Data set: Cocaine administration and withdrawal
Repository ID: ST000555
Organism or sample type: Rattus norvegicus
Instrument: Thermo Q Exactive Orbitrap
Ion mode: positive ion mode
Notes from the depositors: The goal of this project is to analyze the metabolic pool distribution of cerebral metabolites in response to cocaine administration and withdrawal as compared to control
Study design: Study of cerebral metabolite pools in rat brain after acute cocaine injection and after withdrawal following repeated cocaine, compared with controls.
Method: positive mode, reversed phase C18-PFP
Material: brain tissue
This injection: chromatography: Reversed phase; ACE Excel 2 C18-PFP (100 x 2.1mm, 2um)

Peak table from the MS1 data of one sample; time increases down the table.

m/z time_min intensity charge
573.9 1.69 3.1e4 -
315.2 1.69 5.8e4 -
226.2 1.69 5.0e4 -
412.0 1.69 3.7e4 -
392.9 1.69 3.5e4 -
243.0 1.69 2.6e4 -
179.2 1.70 1.2e5 -
481.7 1.70 6.4e4 -
373.2 1.70 3.2e4 -
361.4 1.70 3.1e4 -
348.2 1.71 1.2e5 1
319.3 1.71 7.4e4 -
339.2 1.71 3.6e4 -
540.2 1.72 4.2e4 -
405.2 1.72 3.0e4 -
404.2 1.72 3.0e4 -
383.3 1.72 2.7e4 -
217.1 1.72 5.4e4 -
493.2 1.72 2.7e4 -
413.2 1.73 7.2e4 1
366.2 1.73 6.3e4 -
100.2 1.73 5.0e4 -
213.0 1.73 3.6e4 -
150.1 1.73 6.3e4 -
241.2 1.73 3.7e4 -
298.1 1.74 1.2e5 1
279.2 1.74 8.5e4 -
411.3 1.74 7.6e4 1
485.4 1.74 7.0e4 1
505.5 1.74 6.0e4 -
536.2 1.74 4.8e4 1
269.1 1.75 9.7e4 -
574.2 1.75 7.1e4 1
352.9 1.75 4.1e4 -
431.0 1.75 2.6e4 -
192.1 1.75 2.6e4 -
308.2 1.75 2.6e4 -
456.9 1.76 4.3e4 1
301.1 1.77 8.4e4 -
283.1 1.77 4.8e4 -
